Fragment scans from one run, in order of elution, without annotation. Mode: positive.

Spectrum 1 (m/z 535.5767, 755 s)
<pre>
211.094, 13
285.187, 14
393.325, 95
394.259, 33
395.350, 15
401.258, 18
405.148, 20
419.271, 80
420.336, 14
437.296, 100
438.305, 34
447.248, 14
455.336, 20
459.296, 27
475.281, 47
477.181, 59
501.226, 13
517.310, 29
</pre>

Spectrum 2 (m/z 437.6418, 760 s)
<pre>
195.133, 22
267.182, 46
269.167, 27
275.048, 27
281.207, 29
293.167, 27
299.149, 58
307.224, 42
309.165, 30
311.169, 39
313.193, 62
321.187, 27
339.187, 29
367.209, 28
381.254, 82
401.290, 100
419.317, 89
420.287, 27
</pre>

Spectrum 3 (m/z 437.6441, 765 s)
<pre>
211.163, 24
251.181, 24
267.209, 32
275.159, 50
293.191, 31
299.176, 72
307.209, 47
309.269, 38
311.171, 29
313.177, 43
327.223, 24
339.211, 32
353.229, 23
363.211, 23
381.250, 82
382.242, 26
401.293, 84
419.309, 100
</pre>

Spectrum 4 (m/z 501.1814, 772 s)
<pre>
265.224, 16
267.180, 11
277.189, 16
307.250, 34
308.261, 10
309.270, 15
323.095, 14
363.114, 32
375.138, 12
377.134, 20
391.137, 12
403.317, 100
404.313, 29
421.302, 58
422.332, 15
439.350, 33
445.197, 44
446.182, 11
</pre>

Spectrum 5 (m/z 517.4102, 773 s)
<pre>
211.136, 9
275.157, 12
281.164, 9
293.216, 11
309.265, 18
321.227, 10
339.101, 17
379.108, 36
391.131, 19
393.152, 23
401.339, 37
402.310, 13
419.301, 57
420.344, 17
437.313, 100
438.296, 38
447.184, 10
461.213, 26
</pre>

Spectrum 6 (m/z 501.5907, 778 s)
<pre>
225.145, 10
265.181, 12
267.143, 15
277.188, 12
279.220, 11
307.249, 38
308.239, 13
309.223, 15
363.156, 20
375.112, 16
377.157, 21
391.148, 13
403.298, 100
404.317, 19
421.339, 55
422.298, 19
445.244, 44
446.176, 12
</pre>

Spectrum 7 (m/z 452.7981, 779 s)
<pre>
307.267, 8
309.202, 26
310.384, 13
311.316, 8
312.389, 100
313.321, 17
325.149, 15
410.246, 12
411.238, 38
413.212, 12
417.282, 10
423.361, 9
425.373, 41
432.074, 8
432.514, 12
433.321, 10
435.292, 83
436.272, 10
</pre>

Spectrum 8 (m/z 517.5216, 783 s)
<pre>
223.137, 11
275.174, 11
307.159, 12
309.237, 19
325.272, 17
339.079, 16
363.239, 12
375.314, 11
379.105, 15
391.089, 13
393.145, 14
401.302, 41
402.260, 12
419.304, 64
420.295, 16
437.304, 100
438.290, 32
461.167, 30
</pre>

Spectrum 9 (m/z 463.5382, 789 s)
<pre>
197.065, 6
265.125, 4
279.265, 10
288.022, 4
305.133, 4
337.147, 6
355.179, 100
356.129, 25
403.268, 28
404.382, 8
445.294, 8
447.386, 6
</pre>

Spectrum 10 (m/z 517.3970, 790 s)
<pre>
283.190, 10
307.262, 12
309.216, 17
325.225, 35
339.079, 17
347.043, 21
363.226, 18
367.111, 10
379.140, 27
393.115, 22
401.314, 35
407.145, 12
419.305, 100
420.265, 16
437.274, 95
438.268, 28
461.150, 24
515.343, 67
</pre>

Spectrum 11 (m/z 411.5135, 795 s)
<pre>
173.132, 7
175.095, 7
190.052, 5
191.058, 15
213.066, 4
269.143, 8
283.137, 9
285.156, 5
323.207, 6
337.221, 4
393.272, 100
394.251, 25
</pre>

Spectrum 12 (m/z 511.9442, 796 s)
<pre>
228.260, 18
255.178, 6
256.256, 100
257.307, 17
283.231, 94
284.248, 22
311.308, 26
312.292, 6
313.198, 7
327.180, 5
401.391, 5
419.198, 7
437.283, 89
438.279, 28
451.327, 8
465.127, 4
493.337, 17
495.373, 6
</pre>

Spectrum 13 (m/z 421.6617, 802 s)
<pre>
185.081, 8
225.093, 14
243.127, 10
265.087, 11
267.202, 9
277.161, 34
279.149, 9
283.153, 13
295.174, 8
297.201, 14
307.224, 35
309.232, 8
333.217, 8
347.188, 9
365.269, 20
366.236, 7
403.287, 100
404.296, 27
</pre>

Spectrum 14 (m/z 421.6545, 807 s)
<pre>
251.192, 8
269.149, 11
277.189, 13
283.237, 9
295.207, 16
297.180, 8
307.207, 16
309.271, 27
311.213, 10
323.226, 7
333.253, 7
335.216, 8
337.194, 8
351.225, 25
352.211, 9
365.273, 16
403.298, 100
404.305, 31
</pre>

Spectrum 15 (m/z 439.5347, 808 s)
<pre>
269.241, 13
295.181, 6
309.207, 18
311.250, 21
312.259, 5
313.188, 100
314.174, 20
327.207, 23
328.176, 6
339.295, 6
341.218, 22
342.243, 6
369.259, 4
403.297, 19
404.282, 7
421.323, 52
422.358, 17
</pre>

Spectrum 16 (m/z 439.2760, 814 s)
<pre>
283.169, 28
293.196, 12
309.313, 11
311.234, 24
313.205, 53
314.204, 15
325.259, 49
326.266, 13
327.221, 52
328.277, 17
339.241, 12
341.216, 22
349.292, 12
403.337, 13
419.301, 100
420.311, 42
421.323, 47
422.353, 14
</pre>

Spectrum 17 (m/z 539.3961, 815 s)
<pre>
256.236, 14
284.267, 5
311.256, 20
459.407, 5
461.305, 39
462.319, 13
477.327, 12
479.315, 100
480.301, 22
481.255, 7
493.404, 4
503.254, 4
519.464, 8
521.298, 9
522.281, 8
523.332, 8
</pre>

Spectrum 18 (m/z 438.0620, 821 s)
<pre>
267.184, 12
275.183, 11
283.164, 22
285.253, 17
295.211, 14
299.191, 15
309.171, 23
311.226, 44
313.219, 100
325.200, 15
327.227, 61
339.134, 12
341.237, 53
401.297, 12
403.304, 27
419.320, 55
420.277, 15
421.353, 61
</pre>

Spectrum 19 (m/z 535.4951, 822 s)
<pre>
239.253, 43
257.056, 41
283.046, 23
294.255, 24
380.900, 28
383.257, 50
393.272, 25
425.209, 26
457.053, 24
471.126, 55
475.296, 100
488.580, 38
491.275, 29
515.419, 28
516.241, 30
517.715, 25
520.309, 29
521.227, 62
</pre>

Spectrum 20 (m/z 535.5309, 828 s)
<pre>
254.091, 21
293.241, 20
301.124, 33
363.192, 21
372.210, 27
391.193, 33
393.150, 41
419.294, 46
421.335, 24
449.182, 25
455.300, 32
456.492, 22
473.162, 21
477.279, 100
497.213, 23
517.254, 69
518.392, 22
519.296, 23
</pre>

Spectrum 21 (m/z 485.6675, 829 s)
<pre>
143.075, 36
197.928, 34
235.054, 48
261.011, 42
293.209, 77
356.116, 43
359.196, 43
397.178, 36
403.294, 88
405.251, 45
407.054, 40
439.961, 45
445.171, 100
450.244, 34
457.179, 69
466.396, 86
467.428, 36
468.189, 58
</pre>

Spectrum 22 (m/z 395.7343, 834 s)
<pre>
223.071, 7
241.156, 12
251.145, 38
252.129, 10
253.179, 10
269.184, 34
270.151, 7
271.188, 8
283.307, 9
293.183, 46
294.176, 11
307.210, 34
311.185, 95
312.236, 22
325.290, 19
335.218, 12
377.299, 100
378.280, 24
</pre>

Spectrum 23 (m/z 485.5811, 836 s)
<pre>
164.004, 25
257.256, 46
271.084, 50
283.215, 26
295.187, 37
305.030, 59
313.216, 33
343.138, 56
399.291, 49
403.417, 30
404.244, 28
429.244, 25
445.165, 100
449.303, 40
466.272, 29
467.327, 42
468.517, 27
469.278, 42
</pre>

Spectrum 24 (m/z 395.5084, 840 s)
<pre>
223.112, 7
239.156, 7
251.140, 19
253.142, 7
269.186, 53
270.217, 8
271.161, 15
283.223, 14
293.218, 21
307.145, 14
308.256, 11
311.206, 100
312.153, 10
313.225, 11
325.192, 13
335.243, 10
377.255, 96
378.248, 17
</pre>

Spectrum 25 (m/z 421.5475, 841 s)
<pre>
169.146, 11
225.154, 7
251.143, 9
267.171, 8
269.178, 29
277.198, 10
295.223, 24
297.197, 19
307.230, 9
309.216, 27
311.197, 12
321.205, 30
323.227, 8
325.330, 8
377.321, 10
403.291, 100
404.300, 36
405.296, 11
</pre>

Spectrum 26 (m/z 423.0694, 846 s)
<pre>
253.200, 8
267.209, 10
269.213, 14
285.240, 9
295.257, 8
297.209, 92
298.188, 21
309.249, 73
310.272, 17
311.240, 82
312.206, 15
321.172, 7
325.251, 32
326.214, 8
335.232, 7
403.324, 7
405.344, 100
406.314, 27
</pre>

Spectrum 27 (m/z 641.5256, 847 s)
<pre>
283.243, 12
521.331, 100
522.307, 27
523.292, 8
581.201, 18
582.198, 5
</pre>

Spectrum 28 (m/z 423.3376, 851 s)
<pre>
267.240, 19
269.202, 43
285.226, 18
295.213, 25
297.179, 88
298.228, 20
307.265, 20
309.234, 67
310.221, 15
311.231, 78
312.217, 17
321.227, 21
323.262, 15
325.222, 38
403.313, 62
404.294, 19
405.322, 100
406.367, 26
</pre>

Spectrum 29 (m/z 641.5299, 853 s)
<pre>
521.307, 100
522.306, 38
523.338, 7
581.236, 15
582.224, 5
639.319, 5
</pre>

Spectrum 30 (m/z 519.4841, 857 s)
<pre>
267.170, 10
295.213, 17
309.172, 11
311.233, 39
312.279, 13
323.214, 15
365.194, 12
393.136, 100
394.154, 14
395.109, 13
403.278, 17
407.153, 28
421.201, 68
422.164, 22
439.322, 36
459.263, 32
473.263, 34
474.338, 13
</pre>

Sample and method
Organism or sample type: Fungi
Mass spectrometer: amaZon X
Preparation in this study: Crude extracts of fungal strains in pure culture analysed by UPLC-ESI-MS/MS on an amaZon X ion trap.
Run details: method: UPLC-ESI-MS/MS, amaZon X; material: crude extract of pure fungal culture; setting: root endosphere isolate
Data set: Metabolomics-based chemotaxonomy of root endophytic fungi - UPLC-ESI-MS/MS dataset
